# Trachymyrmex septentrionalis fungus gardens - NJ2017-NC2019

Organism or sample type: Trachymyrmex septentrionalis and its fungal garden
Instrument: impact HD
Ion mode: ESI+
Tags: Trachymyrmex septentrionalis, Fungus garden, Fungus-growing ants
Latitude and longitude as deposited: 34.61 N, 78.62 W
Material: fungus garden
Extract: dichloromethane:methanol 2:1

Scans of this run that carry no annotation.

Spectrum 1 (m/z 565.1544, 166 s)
295.048(28.5) 307.048(20.0) 325.061(54.8) 326.064(13.9) 337.062(49.6) 349.062(37.5) 355.073(18.8) 361.062(17.9)
363.079(14.0) 379.075(100.0) 380.079(23.0) 391.074(55.2) 392.077(17.8) 397.085(21.9) 403.077(15.7) 409.085(77.8)
410.089(26.7) 421.086(14.6) 427.096(52.8) 428.099(13.8) 433.087(22.1) 445.097(14.8) 475.100(15.2) 481.109(19.1)
493.109(17.2) 499.120(13.1) 511.120(31.7) 529.133(15.3)

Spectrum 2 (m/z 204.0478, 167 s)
89.008(5.2) 116.023(14.1) 144.021(32.5) 162.034(100.0) 163.037(6.0)

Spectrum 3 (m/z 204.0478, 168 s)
116.023(17.4) 144.021(36.9) 162.034(100.0) 163.039(6.3)

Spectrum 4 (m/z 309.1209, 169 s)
81.039(6.6) 93.041(8.5) 107.059(5.5) 117.044(4.3) 123.053(4.4) 131.061(4.4) 145.080(5.7) 157.080(6.5)
159.097(5.6) 161.038(18.9) 169.081(5.2) 171.060(8.7) 185.115(5.9) 189.034(25.5) 199.133(5.6) 217.034(23.5)
218.035(4.9) 227.128(9.2) 228.134(4.5) 234.073(8.6) 245.030(100.0) 245.139(8.8) 246.033(13.4) 289.060(5.2)
290.164(4.2) 307.107(4.8) 307.143(7.2) 309.121(5.5)

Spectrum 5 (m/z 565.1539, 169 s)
295.049(25.2) 307.050(25.3) 325.060(52.7) 337.061(38.4) 338.068(22.3) 349.061(31.0) 351.074(16.6) 355.071(24.4)
367.071(11.7) 379.074(100.0) 380.080(24.3) 391.078(28.8) 397.083(30.4) 403.074(17.6) 409.083(25.7) 421.084(27.5)
427.096(23.3) 433.087(20.4) 439.096(21.6) 445.097(16.7) 451.098(20.6) 457.103(17.6) 469.105(24.2) 475.095(11.1)
481.110(11.0) 493.107(12.7) 511.119(12.7) 529.132(13.1)

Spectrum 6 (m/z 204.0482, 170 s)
116.023(17.9) 144.021(25.0) 162.033(100.0)

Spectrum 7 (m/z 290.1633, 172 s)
132.056(13.9) 145.080(5.3) 146.073(17.7) 158.075(10.0) 162.033(4.7) 170.076(13.7) 171.086(5.5) 172.091(6.0)
173.101(4.6) 184.095(8.4) 186.109(6.0) 212.126(6.3) 226.142(81.8) 227.149(8.6) 228.159(7.2) 244.154(5.5)
254.032(6.4) 254.138(4.7) 257.128(4.1) 272.152(100.0) 272.187(13.7) 273.157(13.0)

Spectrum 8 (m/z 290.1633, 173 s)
93.041(6.6) 105.043(5.5) 107.057(5.6) 119.060(5.8) 131.058(6.2) 132.058(21.0) 133.063(6.0) 144.058(10.8)
146.073(12.5) 147.032(6.2) 152.997(5.8) 153.020(9.3) 158.076(11.9) 168.118(6.2) 170.075(29.2) 171.083(18.0)
172.092(6.6) 184.094(9.8) 185.098(5.9) 212.125(5.6) 226.142(89.6) 227.148(12.2) 228.158(8.3) 244.151(6.0)
254.033(8.8) 254.142(9.4) 272.152(100.0) 273.154(25.4)

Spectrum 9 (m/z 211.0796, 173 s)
79.023(7.9) 91.025(11.5) 94.011(7.2) 105.040(6.5) 107.057(12.1) 109.039(10.5) 122.011(6.7) 124.027(6.9)
133.078(6.2) 135.091(4.2) 137.035(4.2) 150.048(4.2) 155.049(4.7) 165.033(100.0) 185.050(4.2)

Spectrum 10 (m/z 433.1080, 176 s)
271.046(5.2) 283.048(97.0) 284.053(24.0) 295.049(8.9) 297.064(5.6) 309.065(16.2) 313.060(100.0) 314.064(21.5)
323.082(22.3) 324.085(4.7) 337.061(31.5) 338.065(6.1) 349.063(14.5) 351.077(5.6) 361.062(9.8) 367.073(6.9)
379.074(17.0) 397.085(13.9) 415.096(4.1)

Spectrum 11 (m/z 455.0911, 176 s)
70.032(9.0) 86.068(6.8) 111.053(5.5) 179.015(6.2) 203.035(7.2) 227.156(5.8) 271.048(9.0) 283.046(7.6)
292.042(6.6) 305.030(12.5) 313.060(10.2) 335.046(14.0) 337.073(8.6) 349.062(10.3) 359.040(7.2) 365.057(27.5)
375.035(7.1) 387.027(12.9) 398.998(5.7) 417.048(6.7) 419.067(21.9) 420.201(5.7) 437.078(90.2) 438.083(23.9)
439.085(5.8) 453.127(5.8) 453.202(24.9) 455.089(100.0)

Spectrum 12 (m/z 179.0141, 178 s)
62.989(1.7) 66.984(1.4) 70.979(1.2) 77.007(1.8) 81.002(1.8) 90.987(1.2) 91.025(1.7) 91.995(2.8)
94.984(1.1) 95.020(1.2) 103.026(1.3) 105.006(9.9) 105.044(2.5) 107.021(1.7) 109.000(2.1) 111.017(4.5)
123.018(2.9) 125.035(2.8) 127.014(2.4) 133.004(13.2) 133.044(1.5) 135.020(19.1) 136.999(11.7) 151.015(1.1)
152.996(1.7) 155.012(3.1) 161.002(4.8) 179.014(100.0)

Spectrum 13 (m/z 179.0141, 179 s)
66.985(1.6) 68.964(2.9) 77.006(3.8) 81.003(3.1) 90.988(4.3) 91.024(2.8) 91.996(7.2) 95.021(2.3)
105.006(10.6) 105.043(1.5) 107.021(2.4) 111.017(4.3) 123.019(2.6) 127.014(3.3) 133.004(16.1) 133.041(2.1)
135.020(38.4) 136.999(9.5) 152.996(3.0) 155.012(2.7) 161.001(6.5) 179.014(100.0)

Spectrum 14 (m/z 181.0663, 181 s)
77.007(11.3) 91.997(11.6) 95.022(7.0) 105.014(6.9) 105.041(8.5) 125.035(6.9) 133.005(5.1) 133.038(4.6)
135.020(100.0) 136.022(7.9) 179.014(40.2)

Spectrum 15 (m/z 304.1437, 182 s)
105.043(4.4) 121.040(6.4) 129.044(5.1) 131.063(5.7) 133.077(6.1) 135.057(7.1) 145.081(5.6) 146.083(4.2)
152.995(5.8) 155.060(6.9) 184.093(7.3) 185.099(6.8) 195.100(4.9) 197.101(6.2) 212.125(39.0) 213.131(5.4)
240.162(8.8) 258.135(8.7) 276.146(18.7) 286.167(100.0) 287.171(15.0) 304.142(17.6)

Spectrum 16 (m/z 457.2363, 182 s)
95.057(1.9) 107.057(3.0) 121.075(2.3) 135.055(3.1) 137.034(1.8) 145.078(3.4) 187.095(1.7) 197.112(1.6)
201.103(2.2) 203.038(2.9) 229.076(2.0) 232.039(1.7) 241.054(3.5) 248.046(1.6) 277.166(7.8) 295.178(3.3)
309.095(1.8) 313.150(2.1) 367.095(1.8) 395.171(1.8) 455.219(11.6) 457.237(100.0)

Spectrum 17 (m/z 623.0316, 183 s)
269.924(4.3) 287.936(3.9) 289.930(4.9) 291.926(4.4) 329.949(4.1) 331.945(11.9) 351.951(8.3) 353.947(4.5)
373.958(3.7) 393.964(18.6) 395.962(3.7) 413.970(13.4) 415.967(13.3) 455.982(18.4) 457.979(5.8) 475.991(21.5)
477.986(33.5) 540.004(89.3) 541.007(10.0) 558.014(28.9) 559.019(3.7) 623.032(100.0)

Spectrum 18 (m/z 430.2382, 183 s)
99.017(4.9) 115.012(8.9) 123.091(15.8) 159.044(31.1) 216.106(100.0) 217.110(11.5) 242.124(6.6) 430.236(5.4)

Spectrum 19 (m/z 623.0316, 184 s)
125.966(3.8) 287.937(4.1) 289.931(7.4) 290.917(4.7) 329.949(4.1) 331.944(12.1) 351.951(8.6) 353.947(4.1)
355.164(6.1) 373.956(4.0) 393.963(24.2) 395.958(4.0) 413.970(13.0) 415.968(13.0) 455.983(17.6) 457.980(5.1)
475.990(21.6) 477.986(37.7) 478.987(4.2) 540.004(93.4) 541.007(8.7) 558.014(31.3) 623.032(100.0)

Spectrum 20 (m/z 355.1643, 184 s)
105.040(2.1) 109.075(2.4) 117.046(2.1) 119.059(1.6) 133.077(3.1) 135.054(1.7) 145.078(2.1) 157.077(2.3)
159.096(1.7) 161.074(1.5) 171.097(3.2) 173.072(1.8) 175.057(1.8) 175.090(1.9) 183.097(2.3) 199.095(2.5)
203.034(10.0) 211.093(1.6) 213.110(2.9) 215.124(1.4) 217.104(1.8) 227.090(1.6) 229.140(1.5) 247.118(2.5)
281.126(1.5) 291.110(1.5) 353.185(3.3) 355.164(100.0)

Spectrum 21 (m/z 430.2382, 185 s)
99.015(5.6) 102.063(5.1) 115.013(9.2) 123.092(15.9) 159.044(32.6) 176.071(5.0) 216.107(100.0) 217.110(12.5)
242.124(4.8) 430.238(9.5)

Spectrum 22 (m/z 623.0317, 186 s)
269.924(4.3) 287.935(4.5) 289.931(7.0) 290.916(4.1) 291.929(4.0) 331.944(13.2) 351.952(9.9) 393.964(19.5)
413.971(15.0) 415.966(12.9) 455.982(18.5) 457.978(6.3) 475.990(23.5) 477.986(36.0) 478.984(4.6) 540.004(100.0)
541.006(10.2) 558.015(29.5) 623.032(94.5)

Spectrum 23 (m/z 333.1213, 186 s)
95.056(8.0) 105.042(11.9) 107.058(7.3) 119.058(12.1) 129.048(7.3) 133.079(6.5) 135.055(6.5) 145.079(8.1)
149.075(11.2) 157.080(6.5) 171.095(9.1) 172.096(6.5) 185.111(6.8) 195.099(8.3) 197.112(9.3) 199.092(6.3)
207.082(84.7) 208.085(8.7) 209.114(9.3) 212.131(12.2) 213.074(6.5) 227.154(16.0) 252.160(24.6) 253.166(6.4)
298.170(100.0) 299.171(18.4) 316.178(8.4) 333.121(35.5)

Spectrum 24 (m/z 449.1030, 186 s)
152.996(10.1) 163.018(4.1) 287.043(100.0) 288.047(18.0) 289.057(14.1) 303.038(15.9)

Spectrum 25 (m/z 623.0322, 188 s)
289.932(5.9) 290.916(4.3) 331.944(11.8) 351.953(6.4) 353.947(4.0) 373.956(4.1) 393.965(17.7) 395.960(4.0)
413.971(14.4) 415.967(12.1) 455.982(15.5) 457.979(6.4) 475.990(18.9) 477.986(30.8) 540.003(87.9) 541.007(7.6)
558.016(25.5) 623.031(100.0)

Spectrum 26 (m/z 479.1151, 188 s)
84.997(4.6) 137.036(6.4) 151.054(4.8) 152.996(25.2) 163.017(7.7) 163.091(4.2) 189.075(4.3) 287.043(11.6)
289.057(15.9) 295.051(14.9) 302.032(10.2) 317.054(100.0) 318.058(20.9) 325.063(6.6) 349.059(4.4) 477.254(4.8)

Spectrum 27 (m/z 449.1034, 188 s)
145.003(4.2) 152.996(69.1) 163.018(43.9) 179.014(5.9) 287.042(29.2) 289.059(100.0) 290.058(6.9)

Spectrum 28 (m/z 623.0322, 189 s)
287.936(3.9) 289.931(5.1) 331.944(10.5) 351.953(7.1) 353.947(4.6) 393.964(20.3) 413.970(13.3) 415.965(12.7)
455.985(18.7) 457.980(5.3) 475.990(19.6) 477.985(35.8) 540.003(94.5) 541.007(9.2) 558.015(30.1) 623.032(100.0)

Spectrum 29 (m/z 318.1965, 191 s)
160.091(7.0) 174.108(7.2) 186.111(4.3) 198.109(9.6) 212.127(7.2) 254.177(52.9) 255.180(9.2) 256.191(7.3)
272.188(4.1) 282.175(4.7) 300.185(100.0) 301.188(17.4) 318.197(6.4)

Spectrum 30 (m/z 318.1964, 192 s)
105.041(5.1) 107.058(4.4) 143.065(4.1) 155.064(5.3) 157.078(4.1) 160.091(9.3) 169.079(4.6) 171.063(4.6)
173.075(4.2) 174.109(10.5) 183.097(4.1) 184.093(4.8) 186.108(5.0) 198.109(9.1) 199.095(6.3) 211.094(4.1)
212.127(11.2) 229.107(4.1) 254.177(65.9) 255.181(12.3) 256.191(7.3) 272.188(7.3) 282.174(8.4) 300.184(100.0)
301.188(18.1) 318.194(6.2)

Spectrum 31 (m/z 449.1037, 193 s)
133.079(4.0) 152.996(92.9) 154.000(13.7) 163.019(53.4) 164.021(5.5) 171.010(6.6) 179.013(4.8) 184.054(30.8)
195.010(4.0) 271.043(4.6) 287.044(41.2) 288.048(8.4) 289.059(100.0) 290.064(16.7) 299.045(12.1) 317.055(34.5)
318.062(8.6) 447.195(5.1)

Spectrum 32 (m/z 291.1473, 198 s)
105.042(15.6) 107.059(16.3) 119.058(14.1) 121.039(18.1) 123.018(21.5) 133.075(12.0) 143.062(21.8) 145.078(12.4)
147.057(22.2) 147.094(18.4) 149.035(12.3) 157.078(14.6) 159.060(14.6) 159.095(27.8) 163.051(12.8) 171.059(18.9)
173.075(16.0) 175.092(100.0) 183.096(13.4) 185.076(20.9) 185.112(18.8) 187.095(12.2) 189.071(14.4) 199.130(20.3)
209.117(18.0) 227.127(31.2) 245.137(14.4) 291.145(23.7)

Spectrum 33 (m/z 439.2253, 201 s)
147.058(1.3) 149.037(1.6) 157.079(0.9) 173.076(0.9) 175.096(1.1) 179.014(1.3) 186.031(1.7) 203.036(5.6)
205.069(1.1) 209.076(0.9) 227.128(1.3) 231.117(1.2) 249.150(1.1) 259.153(5.8) 260.155(1.0) 269.178(1.0)
271.092(0.9) 277.167(2.9) 289.059(0.9) 293.124(0.9) 335.154(1.0) 369.183(11.2) 370.186(2.3) 419.195(1.3)
421.213(1.0) 437.172(1.2) 437.210(5.6) 439.225(100.0)

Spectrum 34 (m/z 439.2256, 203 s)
95.058(10.7) 107.058(11.2) 119.059(18.7) 135.057(16.8) 145.075(15.0) 149.037(11.1) 149.072(9.9) 161.074(10.0)
167.049(14.3) 167.081(11.1) 171.099(29.0) 173.112(10.3) 175.054(10.3) 197.117(9.9) 231.163(10.3) 237.092(10.0)
259.151(10.4) 275.154(11.0) 277.168(10.7) 279.177(10.3) 287.086(13.4) 289.061(20.6) 381.039(10.2) 405.229(10.0)
419.201(11.9) 436.199(23.1) 437.210(58.3) 439.225(100.0)

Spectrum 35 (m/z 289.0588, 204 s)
117.007(6.3) 123.018(4.5) 135.020(13.6) 145.005(11.2) 152.996(100.0) 154.000(6.7) 163.018(47.6) 289.058(8.8)

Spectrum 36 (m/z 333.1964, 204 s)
107.058(61.3) 119.060(41.0) 131.061(42.9) 133.076(54.4) 143.062(67.3) 145.079(41.8) 147.059(72.9) 147.095(50.3)
157.079(56.1) 159.095(73.2) 161.039(45.0) 161.076(49.0) 169.082(57.0) 171.059(55.3) 171.096(57.5) 175.092(43.5)
183.097(47.6) 185.077(40.5) 185.114(75.6) 189.109(42.3) 195.097(41.7) 197.114(53.3) 199.133(41.7) 209.115(53.1)
213.111(77.9) 231.123(87.1) 269.179(60.3) 333.191(100.0)

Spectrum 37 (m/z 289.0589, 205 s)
117.007(5.3) 123.019(7.2) 135.020(18.0) 145.005(11.0) 152.996(100.0) 154.000(8.9) 163.018(47.3) 289.059(7.8)

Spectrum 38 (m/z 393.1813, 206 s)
107.058(4.7) 109.075(2.3) 133.075(3.5) 147.057(2.4) 147.093(3.1) 155.065(2.5) 161.073(2.4) 173.074(2.2)
173.110(2.5) 189.073(2.6) 199.092(2.6) 199.129(2.7) 231.122(3.4) 241.141(2.8) 295.119(2.5) 315.184(2.2)
316.182(2.6) 345.190(2.6) 347.177(2.6) 373.190(6.2) 375.167(14.2) 376.170(2.4) 391.201(53.2) 393.182(100.0)

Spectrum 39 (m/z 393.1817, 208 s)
109.072(4.7) 121.037(4.6) 133.076(7.7) 147.059(4.6) 159.060(4.5) 159.096(6.7) 177.031(4.1) 197.117(5.8)
209.114(4.1) 241.143(4.5) 315.154(4.4) 361.158(4.2) 373.190(13.2) 375.175(6.0) 390.187(8.1) 391.202(100.0)
393.183(60.9)

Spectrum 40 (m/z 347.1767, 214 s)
107.057(6.0) 143.062(4.9) 145.041(4.9) 145.078(14.4) 147.057(4.9) 159.059(31.4) 159.096(5.0) 161.039(29.1)
161.075(5.9) 163.054(11.3) 169.081(9.2) 171.060(9.8) 173.075(9.6) 185.077(11.6) 187.093(12.6) 188.064(4.7)
199.094(7.1) 201.073(100.0) 202.077(13.8) 213.074(20.0) 219.085(12.0) 227.091(32.4) 228.096(5.1) 241.144(4.8)
265.145(10.2) 283.156(17.3) 285.172(6.3) 329.165(23.9)

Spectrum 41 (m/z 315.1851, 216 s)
107.059(11.6) 109.074(15.2) 119.060(9.5) 121.039(12.7) 129.045(9.9) 131.062(12.7) 133.077(20.6) 137.072(10.7)
143.062(11.4) 145.079(25.7) 147.057(100.0) 149.074(13.4) 159.095(10.0) 161.074(34.5) 163.090(55.5) 169.081(9.8)
171.097(13.1) 175.092(10.9) 187.093(10.0) 195.098(13.6) 197.113(10.8) 209.116(10.7) 211.094(9.8) 211.130(13.0)
213.110(12.0) 251.166(17.0) 269.177(35.7) 315.184(31.3)

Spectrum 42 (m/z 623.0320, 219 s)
289.932(6.4) 290.915(4.2) 331.944(9.7) 351.952(7.8) 353.948(4.2) 393.965(19.3) 413.970(12.0) 415.967(10.1)
455.983(18.6) 457.981(6.3) 475.990(19.8) 477.986(38.6) 540.004(100.0) 541.007(10.0) 558.015(31.9) 623.032(96.2)

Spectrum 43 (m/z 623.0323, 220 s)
269.924(4.6) 287.936(4.2) 289.932(5.6) 331.944(10.9) 351.951(7.6) 353.947(5.1) 393.964(18.8) 395.959(4.1)
413.970(10.4) 415.966(12.5) 455.983(16.3) 457.979(5.3) 475.990(19.8) 477.985(34.9) 478.984(3.9) 540.003(87.7)
541.007(9.5) 558.015(28.5) 623.032(100.0)

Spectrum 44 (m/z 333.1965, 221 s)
105.043(42.3) 107.058(48.1) 119.059(44.6) 121.075(51.1) 131.062(43.0) 133.076(46.8) 143.062(42.9) 145.077(69.2)
147.057(100.0) 147.094(79.2) 149.074(75.6) 157.079(44.2) 159.095(69.7) 163.054(40.0) 171.096(58.3) 173.112(80.1)
183.096(44.4) 185.113(70.7) 195.098(40.4) 197.114(54.7) 201.146(49.6) 209.116(48.9) 211.131(44.5) 227.127(43.2)
251.165(42.0) 269.177(73.8) 315.186(38.9) 333.195(45.4)

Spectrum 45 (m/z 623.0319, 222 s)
269.925(4.6) 287.935(3.8) 289.932(6.4) 290.915(4.1) 291.927(3.9) 329.949(3.8) 331.944(11.2) 333.941(4.5)
351.954(8.8) 353.948(4.7) 373.958(4.8) 393.965(22.2) 395.963(3.9) 413.971(14.5) 415.967(13.1) 455.983(20.0)
457.979(5.5) 475.991(21.0) 477.986(37.7) 478.983(3.9) 540.004(91.4) 541.004(10.6) 558.014(30.5) 623.032(100.0)

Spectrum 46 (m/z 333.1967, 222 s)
105.042(49.7) 107.058(38.6) 109.074(39.5) 121.076(55.2) 131.061(62.1) 133.077(71.8) 143.062(45.8) 145.078(47.9)
147.057(100.0) 147.094(68.4) 149.073(67.3) 157.080(57.8) 159.096(83.5) 161.111(47.1) 171.096(61.4) 173.113(44.4)
183.097(64.6) 185.113(57.1) 197.115(42.9) 199.129(62.8) 211.129(40.3) 213.109(45.2) 227.165(40.1) 241.180(42.0)
267.159(40.0) 269.177(61.6) 331.181(45.7) 333.194(51.4)

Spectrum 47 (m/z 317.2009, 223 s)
93.040(28.9) 105.042(42.3) 107.058(37.5) 119.059(20.8) 121.076(48.9) 123.091(22.7) 131.061(29.3) 133.077(40.0)
135.093(23.4) 143.061(25.5) 145.078(72.3) 147.094(71.1) 149.073(75.1) 155.063(33.2) 157.079(22.6) 159.095(34.3)
163.091(100.0) 169.081(20.7) 171.097(23.9) 175.092(27.1) 183.097(24.2) 197.114(52.8) 209.101(39.9) 211.130(49.4)
253.181(60.1) 269.177(18.0) 271.192(35.6) 317.200(86.1)

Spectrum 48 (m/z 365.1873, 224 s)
107.058(36.8) 121.075(26.6) 133.077(16.3) 135.057(15.6) 147.058(20.7) 149.073(25.5) 159.096(30.2) 163.054(35.3)
167.085(30.7) 171.096(20.9) 173.113(19.6) 175.092(16.6) 189.071(17.7) 197.115(18.9) 199.094(16.2) 213.110(17.3)
215.126(16.3) 253.145(100.0) 254.149(30.1) 255.159(18.1) 283.158(24.8) 285.173(27.1) 299.153(58.0) 301.168(25.4)
303.184(19.3) 314.177(83.1) 315.182(14.5) 331.179(18.5)

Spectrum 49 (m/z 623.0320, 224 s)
125.966(3.9) 269.924(3.8) 287.937(3.9) 289.932(6.3) 290.916(4.7) 317.054(5.6) 331.944(10.1) 351.952(7.6)
353.947(4.1) 373.958(4.2) 393.964(21.7) 395.959(4.0) 413.971(12.7) 415.969(10.9) 455.983(18.2) 457.979(5.7)
475.991(20.3) 477.985(35.9) 478.986(4.5) 540.004(91.5) 541.008(10.8) 558.016(29.0) 559.020(3.8) 623.032(100.0)

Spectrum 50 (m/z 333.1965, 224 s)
95.057(17.2) 107.022(47.1) 109.074(34.3) 119.059(14.4) 121.038(19.4) 121.075(15.2) 131.060(15.9) 133.040(24.8)
133.077(17.6) 143.062(16.7) 145.078(16.6) 147.058(100.0) 147.093(14.1) 157.079(14.4) 159.059(45.1) 159.096(15.9)
161.111(15.0) 171.095(20.7) 173.111(13.3) 183.098(14.6) 185.112(16.7) 197.114(17.0) 227.162(13.6) 229.143(38.5)
267.162(17.0) 269.176(24.8) 331.216(13.6) 333.198(13.1)

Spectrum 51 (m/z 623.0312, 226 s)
289.932(5.4) 290.916(4.3) 317.054(6.4) 331.945(9.8) 351.952(6.6) 373.958(4.6) 391.970(3.9) 393.964(21.4)
413.970(13.1) 415.966(12.8) 455.984(15.6) 457.981(4.7) 475.990(21.0) 477.985(34.8) 478.983(3.8) 540.004(89.7)
541.006(10.1) 558.015(29.1) 623.031(100.0)
